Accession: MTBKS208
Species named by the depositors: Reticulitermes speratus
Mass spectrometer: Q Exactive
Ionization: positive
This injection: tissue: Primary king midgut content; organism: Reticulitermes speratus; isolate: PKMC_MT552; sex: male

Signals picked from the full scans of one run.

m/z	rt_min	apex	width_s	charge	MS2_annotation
824.6983	39.97	6.7e5	23	1
826.7125	39.97	3.9e5	18	1
845.6278	39.97	3.1e5	29	1
795.6822	39.97	2.8e5	22	1
847.6422	39.97	2.3e5	21	1
265.1321	39.97	1.2e5	803	-
304.8957	39.97	1.1e5	449	-
766.6563	40.01	4.2e6	20	1
787.5856	40.01	1.4e6	25	1
771.6114	40.01	6.0e5	25	1
246.1013	40.01	2.5e5	1020	-
654.5673	40.04	1.9e5	12	1	C39H72O6 [M+NH4]+
620.5771	40.04	1.6e5	10	1
799.6336	40.04	1.4e5	23	1
831.6679	40.04	1.2e5	20	-
667.5709	40.04	1.0e5	21	-
493.3888	40.07	1.4e5	22	1	C30H53O5+
821.6995	40.10	4.3e5	12	1
842.6277	40.10	1.7e5	12	-
810.6815	40.10	1.1e5	21	1
792.6721	40.14	6.1e6	21	1	C48H90NO7+
813.6012	40.14	2.4e6	19	1
797.6271	40.14	8.5e5	21	1
852.7298	40.14	4.5e5	21	1
873.6588	40.14	3.1e5	17	1
857.6847	40.14	1.7e5	17	1
640.5881	40.14	1.6e5	9	-	DG 36:1, C39H74O5 [M+NH4]+
820.7033	40.14	1.4e5	19	-
906.2605	40.17	2.2e5	11	1
661.5174	40.17	1.1e5	9	-
680.5829	40.20	4.0e5	12	1
701.5122	40.20	1.4e5	10	1
614.5722	40.30	2.0e5	12	1	DG 34:0, C37H72O5 [M+NH4]+
635.5015	40.30	1.8e5	12	1
754.6562	40.36	1.3e5	29	1
645.5432	40.43	8.7e5	11	1
780.6721	40.43	4.9e5	19	1
801.6011	40.43	1.9e5	23	1
640.5881	40.45	2.7e6	11	1	DG 36:1, C39H74O5 [M+NH4]+
661.5174	40.45	1.7e6	11	1
605.5501	40.45	1.1e5	11	1
643.5066	40.51	1.1e5	8	1
624.5931	40.75	2.9e5	10	1
645.5222	40.75	2.4e5	10	1
629.5484	40.75	1.1e5	10	1
810.6381	40.89	1.3e6	12	1
832.6201	40.89	2.3e5	14	1
848.5937	40.89	1.6e5	14	1
620.4746	40.92	3.5e5	9	1
641.4038	40.92	1.5e5	9	1
625.4298	40.92	1.0e5	9	1
620.5768	40.95	2.4e5	11	1
1046.7729	40.95	1.0e5	11	1
846.2933	40.98	1.2e5	10	1
647.4593	41.04	2.1e5	10	1
980.2797	41.15	1.3e5	10	1
826.7136	41.26	1.2e5	31	1
1046.7734	41.30	2.7e5	10	1
1067.7027	41.30	1.7e5	10	1
768.6719	41.33	2.5e5	25	1
789.6007	41.36	1.0e5	27	-
794.6877	41.44	1.2e6	21	1
815.6169	41.44	5.0e5	23	1
799.6428	41.44	2.1e5	24	1
854.7450	41.44	1.1e5	21	1
824.6539	41.55	3.3e5	12	1
1046.7732	41.62	2.5e5	11	1
1067.7021	41.62	1.4e5	11	1
473.4831	41.81	5.3e5	10	1
642.6036	41.86	2.0e5	12	1	DG 36:0, C39H76O5 [M+NH4]+
663.5330	41.86	1.7e5	12	1
1055.2996	42.03	1.1e5	10	1
712.6822	42.13	1.1e5	10	1
607.5091	42.35	1.3e5	12	1
944.7409	42.49	2.2e5	11	1
965.6708	42.49	1.2e5	11	1
970.7575	42.63	1.8e5	12	1
796.7034	42.65	1.1e5	15	1
944.7410	42.79	1.3e5	9	1
958.7568	42.84	1.0e5	12	1
996.7726	42.90	1.7e5	39	-
997.7765	42.99	1.2e5	30	-
383.3309	43.14	1.3e5	13	1
633.5250	43.14	1.1e5	11	1
609.5245	43.20	4.7e5	13	1
647.4803	43.20	2.0e5	15	1
631.5065	43.20	1.7e5	13	-
972.7728	43.38	2.9e5	10	1
993.7024	43.38	1.6e5	10	1
998.7883	43.44	5.3e5	9	1
1019.7179	43.44	2.8e5	9	1
842.7089	43.47	1.2e5	27	1
972.7726	43.64	5.7e5	9	1
993.7021	43.64	3.1e5	9	1
750.6612	43.64	1.6e5	30	1
808.7035	43.64	1.3e5	14	1
832.7031	43.67	1.0e5	9	1
998.7885	43.73	1.1e6	9	1
1019.7180	43.73	5.7e5	9	1
1003.7439	43.73	1.7e5	9	1
856.7245	43.83	1.1e5	14	1
868.7248	43.86	3.1e5	12	1
889.6543	43.86	1.5e5	12	1
738.6613	43.86	1.3e5	30	-
704.6561	43.86	1.1e5	12	1
788.6765	43.86	1.1e5	12	1	C49H86O6 [M+NH4]+
611.5402	43.89	1.9e5	13	1
972.7723	43.93	2.4e5	10	1
915.6700	43.93	1.7e5	12	-
814.6929	43.93	1.4e5	10	1
894.7407	43.96	3.0e5	13	1
993.7017	43.96	1.1e5	10	-
724.7185	43.99	1.1e5	12	1
998.7883	44.02	5.1e5	10	1
1019.7178	44.02	2.4e5	10	1
802.6924	44.02	1.4e5	12	1
860.7347	44.02	1.3e5	14	1
785.6061	44.09	1.3e5	23	1
764.6768	44.12	3.4e5	23	1
882.7403	44.21	2.5e5	13	1
903.6695	44.21	1.3e5	11	1
752.6770	44.23	1.7e5	36	1
790.6926	44.47	2.0e5	27	1	C49H92NO6+
811.6219	44.47	1.1e5	24	1
1000.8040	44.50	1.1e5	9	1
870.7402	44.63	1.7e5	14	1
896.7561	44.69	9.4e5	14	1
917.6856	44.72	4.3e5	14	1
901.7116	44.72	1.2e5	14	1
1000.8042	44.75	1.5e5	9	1
836.7344	44.82	1.8e5	15	1
740.6773	44.82	1.5e5	13	1
778.6927	44.84	4.3e5	32	1	TG 45:2, C48H88O6 [M+NH4]+
766.6926	44.88	7.6e5	21	1	TG 44:1, C47H88O6 [M+NH4]+
787.6220	44.88	2.8e5	29	1
860.7346	44.88	2.1e5	9	1
799.6219	44.88	1.8e5	32	1
771.6480	44.88	1.1e5	29	1
862.7500	44.91	4.6e5	13	1
825.6376	44.91	2.8e5	10	1
804.7084	44.94	7.8e5	12	1
886.7508	44.94	2.9e5	10	1
809.6635	44.94	1.2e5	12	1
897.7595	44.98	4.8e5	12	1
917.6859	44.98	3.2e5	12	1
910.7717	45.01	4.3e5	10	1
931.7011	45.01	2.0e5	10	1
922.7719	45.04	5.8e5	15	1
943.7015	45.04	2.5e5	12	1
812.6104	45.04	1.2e5	11	-
708.7232	45.07	1.0e5	11	1
880.7190	45.10	4.8e5	11	1
830.7238	45.10	1.1e5	13	1
754.6927	45.16	2.1e5	14	1	C46H92NO6+
792.7084	45.23	1.1e6	25	1	TG 46:2, C49H90O6 [M+NH4]+
780.7084	45.23	6.7e5	32	1	TG 45:1, C48H90O6 [M+NH4]+
969.7171	45.23	2.5e5	16	1
801.6376	45.23	2.4e5	23	1
797.6636	45.23	1.6e5	25	1
948.7876	45.26	6.0e5	27	1
813.6391	45.26	4.0e5	25	1
910.7718	45.26	3.4e5	12	1
931.7012	45.26	1.6e5	12	1
818.7240	45.36	5.4e5	29	1
839.6533	45.36	1.9e5	27	1
865.6688	45.48	1.2e5	15	1
844.7397	45.51	3.0e5	15	1	C53H98NO6+
806.7240	45.55	5.5e5	40	1	TG 47:2, C50H92O6 [M+NH4]+
827.6536	45.55	2.3e5	38	1
898.7722	45.68	1.6e5	12	1
896.7713	45.68	1.3e5	14	1
924.7877	45.71	1.7e6	10	1
945.7169	45.71	6.9e5	10	1
929.7430	45.71	1.9e5	10	1
950.8034	45.77	2.5e6	10	1
971.7328	45.77	9.3e5	10	1
955.7587	45.77	3.0e5	10	1
768.7081	45.90	4.9e5	12	1
789.6377	45.90	1.4e5	12	1
832.7398	45.94	5.3e5	14	1
815.6535	45.94	4.7e5	29	1
799.6794	45.94	1.9e5	29	1
853.6690	45.94	1.7e5	14	1
924.7877	45.97	1.5e6	11	1
794.7241	45.97	1.5e6	29	1
945.7170	45.97	4.9e5	11	1
929.7428	45.97	1.8e5	11	-
938.8035	46.00	2.0e5	12	-
950.8034	46.03	2.4e6	10	1
820.7398	46.03	2.2e6	27	1	TG 48:2, C51H94O6 [M+NH4]+
971.7326	46.03	8.9e5	10	1
841.6690	46.03	7.0e5	27	1
825.6948	46.03	2.5e5	27	1
955.7587	46.03	2.4e5	10	1
782.7241	46.19	4.0e5	25	1	TG 45:0, C48H92O6 [M+NH4]+
803.6534	46.19	1.3e5	25	1
939.8064	46.23	1.1e5	11	1
813.6951	46.29	1.3e5	23	1
846.7553	46.32	2.2e6	12	1	TG 50:3, C53H96O6 [M+NH4]+
834.7555	46.32	1.6e6	16	1	TG 49:2, C52H96O6 [M+NH4]+
808.7398	46.32	1.2e6	28	1
867.6845	46.32	7.7e5	12	1
855.6847	46.32	5.7e5	12	1
829.6690	46.32	3.8e5	21	1
851.7105	46.32	2.5e5	12	1
839.7105	46.32	1.9e5	14	1
872.7710	46.35	4.4e5	16	1
893.7007	46.35	1.6e5	14	1
898.7869	46.45	3.4e5	12	1	TG 54:5, C57H100O6 [M+NH4]+
919.7165	46.45	1.1e5	12	1
860.7710	46.49	3.0e5	28	1	C54H98O6 [M+NH4]+
952.8191	46.67	3.0e5	11	1
973.7488	46.67	1.1e5	11	1
952.8189	46.88	2.7e5	9	1
796.7397	46.91	7.8e5	11	1
817.6692	46.91	2.5e5	11	1
822.7555	46.94	2.1e6	19	1	TG 48:1, C51H96O6 [M+NH4]+
843.6847	46.94	5.8e5	26	1
827.7108	46.94	2.5e5	19	1
848.7711	46.98	4.7e6	12	1	TG 50:2, C53H98O6 [M+NH4]+
869.7002	46.98	1.3e6	12	1
853.7260	46.98	5.1e5	12	1
895.7161	47.07	5.1e5	17	1
874.7868	47.11	1.7e6	17	1
879.7421	47.11	2.1e5	15	1
810.7555	47.17	4.8e5	23	1
900.8027	47.20	3.0e6	10	1
836.7710	47.20	1.0e6	23	1	TG 49:1, C52H98O6 [M+NH4]+
921.7318	47.20	8.6e5	10	1
905.7579	47.20	2.9e5	10	1
862.7868	47.23	1.8e6	10	1	TG 51:2, C54H100O6 [M+NH4]+
883.7160	47.23	5.5e5	10	1
857.7004	47.23	2.5e5	26	1
867.7419	47.23	2.0e5	10	1
841.7261	47.23	1.0e5	26	1
831.6848	47.39	1.5e5	23	1
888.8025	47.45	3.0e5	14	1	C56H102O6 [M+NH4]+
909.7318	47.48	1.4e5	12	1
824.7712	47.78	7.5e5	10	1
871.7164	47.78	3.5e5	14	1
845.7005	47.78	2.4e5	8	1
329.0051	47.82	3.9e5	2359	-
855.7419	47.82	1.4e5	12	1
876.8027	47.84	6.3e6	11	1	TG 52:2, C55H102O6 [M+NH4]+
850.7868	47.84	1.4e6	12	1
897.7320	47.84	1.3e6	11	1
881.7578	47.84	5.2e5	11	1
331.0020	47.84	1.5e5	1587	-
902.8183	47.87	9.3e6	9	1	TG 54:3, C57H104O6 [M+NH4]+
923.7475	47.87	1.8e6	9	1
907.7733	47.87	7.6e5	9	1
864.8023	48.06	3.4e5	19	1	C54H102O6 [M+NH4]+
838.7866	48.06	1.8e5	28	1	TG 49:0, C52H100O6 [M+NH4]+
890.8184	48.08	5.5e5	12	1	TG 53:2, C56H104O6 [M+NH4]+
911.7479	48.08	1.5e5	12	1
878.8181	48.64	6.2e5	10	1	TG 52:1, C55H104O6 [M+NH4]+
852.8022	48.64	1.9e5	10	1
899.7478	48.64	1.4e5	10	1
904.8340	48.66	1.4e6	10	1	C57H110NO6+
925.7631	48.66	3.7e5	8	1
909.7888	48.66	1.4e5	10	1
892.8340	48.83	1.0e5	22	1
906.8495	49.39	2.2e5	10	1
256.2634	52.92	1.2e5	632	-
338.3417	52.92	1.2e5	746	-
282.2790	53.40	1.0e5	679	-
327.0081	53.59	4.2e5	2160	-
284.2948	53.62	2.5e5	667	-	C18H38NO+
244.1907	53.79	1.1e5	729	-	C13H26NO3+
380.0162	55.16	1.1e5	381	-
251.0370	55.23	1.2e5	541	-
327.0779	55.78	1.1e5	943	-
488.3948	56.07	1.8e5	9	-
261.0658	56.29	2.9e5	584	-
362.9909	56.29	1.8e5	439	-
379.0136	56.32	7.1e5	408	-
243.0193	56.55	1.4e5	513	-
360.9902	56.82	1.6e5	357	-
228.1958	56.90	1.3e5	906	-	C13H26NO2+
270.0680	56.90	1.1e5	497	-
393.0656	57.06	2.9e5	391	-
415.1757	57.64	1.3e5	455	-
294.1487	58.15	3.9e5	530	-
280.0967	58.19	4.6e5	541	-
514.8453	58.35	1.1e5	208	-
275.1178	58.47	3.8e5	563	-
581.8302	58.51	1.5e5	233	-
220.0393	58.59	2.0e5	471	-
531.8534	58.63	1.5e5	215	-
354.1153	58.79	1.9e5	463	-
573.9005	58.90	2.9e6	233	1
513.8430	58.90	6.4e5	233	-
414.1731	58.90	6.0e5	490	-
633.9581	58.90	3.1e5	228	-
530.8697	58.90	2.9e5	204	-
269.2111	58.90	1.3e5	945	-
572.9079	58.90	1.1e5	202	-
372.1261	59.02	1.3e5	423	-
537.7468	59.02	1.1e5	193	-
262.0503	59.07	2.5e5	463	-
569.9070	59.18	1.3e5	177	-
571.9053	59.22	5.3e5	233	-
340.0634	59.22	1.3e5	444	1
378.9781	59.26	1.2e5	387	-
554.8694	59.39	1.5e5	202	1
